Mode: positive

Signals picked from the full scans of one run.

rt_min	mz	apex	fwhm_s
14.84	291.607	1.0e1	7
14.85	448.265	3.5e1	6
14.85	314.286	2.9e1	5
14.85	302.990	1.8e1	4
14.85	579.564	1.1e1	4
14.86	554.576	2.4e1	4
14.86	283.291	1.8e1	4
14.86	521.503	1.0e1	8
14.87	541.209	5.0e1	9
14.87	508.502	2.3e1	7
14.87	580.578	2.1e1	5
14.87	604.583	1.7e1	10
14.87	647.642	1.1e1	4
14.87	304.980	1.0e1	5
14.87	539.194	4.8e1	9
14.87	470.480	1.1e1	9
14.88	284.918	3.6e1	14
14.88	540.551	1.7e1	5
14.88	286.910	1.7e1	6
14.88	380.348	9.1e0	3
14.89	606.602	2.4e1	4
14.89	700.676	1.2e1	6
14.89	687.146	1.1e1	6
14.90	566.573	2.5e1	10
14.90	578.570	2.4e1	4
14.90	610.644	2.1e1	6
14.90	480.466	1.8e1	5
14.90	567.587	1.0e1	3
14.90	665.690	9.1e0	6
14.91	507.270	4.9e1	7
14.91	311.261	3.0e1	4
14.91	608.622	2.4e1	7
14.91	634.632	2.3e1	6
14.91	506.481	2.3e1	6
14.92	552.549	2.3e1	10
14.92	581.597	1.5e1	4
14.92	110.978	1.3e1	6
14.92	687.126	1.2e1	7
14.92	927.266	1.2e1	5
14.92	511.520	1.1e1	4
14.93	650.667	1.6e1	4
14.93	618.611	2.0e1	7
14.93	622.637	2.0e1	11
14.93	588.554	1.9e1	8
14.93	526.537	1.7e1	7
14.93	509.498	1.5e1	9
14.93	521.485	1.4e1	4
14.94	314.283	3.0e1	3
14.94	506.471	2.4e1	5
14.94	532.494	1.8e1	6
14.94	182.196	1.4e1	9
14.94	652.687	1.4e1	9
14.94	530.463	1.1e1	3
14.94	125.974	1.1e1	9
14.94	113.521	9.1e0	12
14.95	186.986	4.7e1	10
14.95	270.103	2.4e1	9
14.95	646.632	2.1e1	11
14.95	494.478	2.0e1	5
14.95	290.612	9.1e0	10
14.96	284.918	3.6e1	4
14.96	520.492	2.2e1	10
14.96	578.207	1.1e1	4
14.97	110.021	3.4e1	25
14.97	505.261	3.3e1	6
14.97	550.534	2.9e1	7
14.97	610.632	2.2e1	9
14.97	552.563	2.0e1	3
14.97	100.962	1.7e1	2
14.97	101.964	1.1e1	8
14.98	596.605	1.7e1	3
14.98	466.275	1.6e1	6
14.98	286.909	1.6e1	4
14.98	551.554	1.5e1	5
14.98	641.130	1.4e1	5
14.98	539.540	1.3e1	3
14.98	102.511	1.0e1	6
14.98	578.579	2.6e1	16
14.98	302.986	2.2e1	2
14.98	156.994	1.7e1	8
14.98	380.342	1.3e1	5
14.98	523.510	1.1e1	7
14.98	780.568	1.0e1	4
14.99	630.597	2.1e1	9
14.99	337.177	1.9e1	5
14.99	658.630	1.4e1	7
14.99	639.150	1.3e1	6
14.99	623.641	1.3e1	5
15.00	245.884	4.4e1	10
15.00	536.530	3.0e1	4
15.00	510.510	2.7e1	7
15.00	314.277	2.2e1	4
15.00	574.544	2.1e1	8
15.00	311.263	1.9e1	6
15.00	401.295	1.8e1	4
15.00	595.623	1.3e1	4
15.01	608.622	3.1e1	10
15.01	144.989	3.0e1	7
15.01	604.586	2.8e1	5
15.01	256.920	2.2e1	5
15.01	113.971	1.5e1	6
15.01	567.562	1.3e1	4
15.01	124.970	1.1e1	10
15.02	574.529	2.4e1	6
15.02	645.629	1.6e1	5
15.02	542.215	1.5e1	6
15.02	570.606	1.1e1	6
15.03	580.584	3.2e1	7
15.03	550.546	3.0e1	3
15.03	562.545	2.5e1	8
15.03	494.488	1.7e1	4
15.03	158.967	1.5e1	4
15.03	631.601	1.3e1	6
15.03	577.542	1.2e1	4
15.03	569.598	9.1e0	4
15.04	146.986	2.5e1	6
15.04	590.577	2.2e1	4
15.04	492.467	1.5e1	5
15.04	483.477	1.2e1	7
15.04	541.213	5.0e1	7
15.04	582.600	2.1e1	7
15.04	113.522	1.6e1	4
15.04	656.612	1.4e1	9
15.04	511.500	1.3e1	6
15.04	443.337	1.0e1	5
15.06	618.604	2.4e1	3
15.06	546.514	2.0e1	4
15.07	485.294	2.6e1	11
15.07	103.957	1.4e1	4
15.08	302.982	2.5e1	12
15.08	521.498	2.0e1	4
15.08	616.585	2.0e1	6
15.08	533.507	1.1e1	4
15.09	622.630	3.3e1	7
15.09	522.506	3.1e1	4
15.09	565.559	1.5e1	7
15.09	700.670	1.4e1	5
15.09	449.275	1.6e1	11
15.09	470.477	1.5e1	5
15.09	547.503	1.4e1	5
15.09	504.466	1.1e1	6
15.10	142.992	3.6e1	14
15.10	539.198	2.6e1	6
15.10	506.478	2.4e1	11
15.10	480.463	1.9e1	9
15.10	593.579	1.6e1	15
15.10	605.590	1.4e1	3
15.10	513.522	1.3e1	7
15.10	603.571	1.3e1	4
15.11	101.012	3.4e1	33
15.11	592.595	3.3e1	11
15.11	286.914	2.4e1	8
15.11	314.289	2.0e1	7
15.11	642.607	2.0e1	7
15.11	602.564	1.8e1	4
15.11	101.967	1.7e1	8
15.11	466.438	1.5e1	9
15.11	651.659	1.4e1	4
15.11	614.573	1.3e1	4
15.12	580.577	3.1e1	4
15.12	100.964	2.7e1	6
15.12	618.598	2.5e1	10
15.12	447.261	2.4e1	4
15.12	241.890	2.2e1	13
15.12	568.585	1.8e1	7
15.12	554.439	1.7e1	5
15.12	666.706	1.2e1	5
15.13	541.215	5.0e1	3
15.13	592.580	3.7e1	7
15.13	510.500	2.8e1	7
15.13	338.345	2.4e1	15
15.13	113.969	2.0e1	21
15.13	484.494	1.0e1	5
15.14	578.576	2.9e1	8
15.14	520.506	2.3e1	2
15.14	577.559	2.0e1	2
15.14	586.531	1.9e1	4
15.14	494.814	1.7e1	6
15.14	182.192	1.6e1	8
15.14	185.993	1.1e1	4
15.14	554.569	2.9e1	15
15.14	620.621	2.9e1	14
15.14	581.572	1.9e1	7
15.14	537.531	1.8e1	4
15.14	111.279	1.1e1	4
15.15	535.507	1.9e1	9
15.15	637.641	1.7e1	5
15.15	167.996	1.5e1	6
15.15	527.550	1.0e1	4
15.15	597.633	9.1e0	3
15.15	128.956	9.1e0	3
15.16	536.518	3.0e1	4
15.16	146.988	2.2e1	5
15.16	664.688	1.8e1	6
15.16	492.468	1.5e1	4
15.16	788.621	1.2e1	5
15.16	582.248	9.1e0	7
15.17	576.544	3.2e1	5
15.17	542.222	2.1e1	3
15.17	544.498	1.5e1	3
15.17	533.503	9.1e0	8
15.18	144.986	5.2e1	17
15.18	566.565	3.6e1	6
15.18	636.634	3.4e1	6
15.18	548.531	2.8e1	6
15.18	338.352	2.6e1	3
15.18	156.997	2.3e1	8
15.18	563.534	1.6e1	7
15.18	605.581	1.5e1	5
15.18	558.505	1.4e1	8
15.18	639.172	1.3e1	5
15.19	524.528	3.5e1	12
15.19	114.018	3.0e1	24
15.19	635.641	2.1e1	9
15.19	672.650	2.1e1	7
15.19	302.903	1.4e1	6
15.20	284.916	4.2e1	11
15.20	602.582	2.6e1	4
15.20	638.663	2.4e1	4
15.20	614.541	2.2e1	4
15.20	302.987	1.9e1	7
15.20	470.479	1.3e1	2
15.20	102.127	1.2e1	6
15.20	508.495	3.7e1	8
15.20	578.566	3.7e1	5
15.20	520.495	3.1e1	3
15.20	117.964	2.6e1	21
15.20	646.626	2.6e1	13
15.20	498.507	2.5e1	5
15.20	484.482	1.8e1	5
15.20	505.259	1.7e1	5
15.20	549.516	1.6e1	4
15.20	530.479	1.4e1	7
15.20	570.608	1.3e1	3
15.21	496.488	3.0e1	9
15.21	494.481	2.5e1	4
15.21	650.650	2.3e1	3
15.21	182.196	2.1e1	7
15.21	468.458	1.6e1	4
15.21	589.546	1.5e1	3
15.22	534.508	3.5e1	19
15.22	622.634	3.5e1	6
15.22	101.014	2.9e1	6
15.22	100.961	2.7e1	25
15.23	634.634	3.5e1	11
15.23	652.672	2.0e1	4
15.23	661.664	1.7e1	5
15.23	715.207	1.6e1	3
15.23	188.986	1.2e1	4
15.23	399.313	1.2e1	4
15.24	552.559	4.4e1	10
15.24	540.556	3.6e1	5
15.24	636.655	2.7e1	6
15.24	117.964	2.6e1	21
15.24	146.984	2.5e1	11
15.24	593.588	1.9e1	4
15.24	619.605	1.8e1	4
15.24	413.268	1.6e1	4
15.25	632.617	2.9e1	9
15.25	568.588	2.6e1	3
15.25	157.000	1.9e1	4
15.25	313.913	1.7e1	6
15.25	716.714	1.7e1	7
15.25	286.903	1.6e1	5
15.25	527.540	1.5e1	8
15.25	142.997	4.2e1	8
15.25	608.619	3.4e1	6
15.25	660.648	2.2e1	10
15.25	113.520	1.8e1	13
15.25	497.503	1.4e1	5
15.25	136.027	1.3e1	4
15.26	606.603	3.7e1	16
15.26	579.574	2.2e1	5
15.26	508.280	1.9e1	4
15.26	167.996	1.6e1	7
15.26	580.214	1.5e1	6
15.27	256.921	2.6e1	15
15.27	671.628	1.3e1	5
15.28	575.532	2.1e1	6
15.28	666.692	1.9e1	3
15.28	682.659	1.2e1	7
15.28	401.301	1.1e1	3
15.28	659.635	9.1e0	4
15.29	582.589	2.8e1	6
15.29	467.282	2.1e1	8
15.29	601.551	1.6e1	5
15.29	521.479	1.5e1	3
15.30	582.609	3.2e1	4
15.30	526.545	3.1e1	6
15.30	662.676	2.9e1	2
15.30	574.540	2.8e1	8
15.30	553.569	2.4e1	5
15.30	523.520	2.1e1	8
15.30	598.644	1.6e1	4
15.30	124.969	1.5e1	9
15.30	111.280	1.3e1	8
15.31	492.458	2.0e1	5
15.31	182.196	1.9e1	7
15.31	927.248	1.9e1	7
15.31	509.499	1.9e1	11
15.31	427.314	1.6e1	6
15.31	535.504	1.5e1	6
15.31	684.668	1.4e1	3
15.31	454.431	1.3e1	6
15.31	522.508	4.6e1	44
15.31	634.638	4.1e1	9
15.31	610.630	4.0e1	19
15.31	284.921	3.8e1	4
15.31	688.683	1.9e1	7
15.31	644.624	1.8e1	7
15.31	224.999	1.5e1	5
15.31	570.486	1.4e1	7
15.31	730.713	1.4e1	3
15.31	105.956	9.1e0	4
15.32	538.542	4.3e1	17
15.32	223.995	4.2e1	31
15.32	165.999	3.9e1	3
15.32	616.590	2.8e1	10
15.32	638.659	2.7e1	8
15.32	597.622	1.9e1	3
15.32	244.892	1.9e1	5
15.32	447.257	1.1e1	3
15.33	596.612	2.8e1	3
15.33	146.985	2.7e1	7
15.33	314.286	1.8e1	8
15.33	701.682	1.3e1	3
15.33	154.976	1.3e1	6
15.33	185.993	1.0e1	9
15.33	443.347	1.0e1	5
15.34	524.519	4.5e1	13
15.34	496.497	3.3e1	7
15.34	117.966	3.0e1	11
15.34	607.605	2.2e1	5
15.34	401.290	1.9e1	5
15.34	689.677	1.0e1	4
15.35	536.522	4.3e1	7
15.35	548.526	3.5e1	4
15.35	594.597	3.5e1	6
15.35	525.529	2.1e1	21
15.35	481.326	2.0e1	6
15.35	635.648	1.8e1	5
15.35	603.565	1.8e1	6
15.35	661.651	1.7e1	3
15.35	686.669	1.6e1	4
15.35	327.265	9.1e0	5
15.36	630.607	3.3e1	3
15.36	579.564	2.8e1	5
15.36	103.960	2.5e1	29
15.36	678.692	2.2e1	6
15.36	703.707	1.5e1	3
15.36	514.537	1.5e1	2
15.36	380.335	1.3e1	6
15.36	627.580	1.2e1	8
15.36	552.555	3.8e1	6
15.36	518.479	2.0e1	10
15.36	583.609	1.6e1	4
15.36	667.689	1.2e1	3
15.36	587.545	1.2e1	5
15.36	113.522	1.0e1	8
15.36	489.361	1.0e1	4
15.36	354.944	1.0e1	5
15.37	508.495	3.3e1	4
15.37	593.594	3.2e1	9
15.37	666.703	2.1e1	6
15.37	452.419	1.1e1	5
15.38	646.638	3.9e1	9
15.38	101.509	3.7e1	21
15.38	534.513	3.4e1	4
15.38	624.640	3.3e1	10
15.38	593.583	2.4e1	5
15.38	595.598	2.4e1	6
15.38	244.895	2.1e1	2
15.38	535.515	1.9e1	6
15.38	547.523	1.3e1	5
15.38	102.130	1.2e1	7
15.39	632.622	3.0e1	5
15.39	579.576	2.4e1	4
15.39	125.978	1.3e1	8
15.40	165.997	4.4e1	16
15.40	537.532	2.5e1	13
15.40	649.651	2.3e1	9
15.40	575.551	2.2e1	2
15.40	617.581	2.1e1	4
15.40	569.585	1.7e1	7
15.40	712.667	1.1e1	4
15.41	582.599	4.9e1	6
15.41	526.537	3.7e1	6
15.41	560.529	3.0e1	10
15.41	551.543	3.0e1	16
15.41	676.668	2.8e1	8
15.41	633.623	2.6e1	8
15.41	600.545	2.4e1	4
15.41	563.543	2.4e1	21
15.41	680.713	2.3e1	6
15.41	639.180	1.1e1	6
15.41	701.660	1.0e1	4
15.41	109.523	1.0e1	3
15.42	138.981	3.4e1	7
15.42	650.662	3.1e1	11
15.42	496.493	3.0e1	8
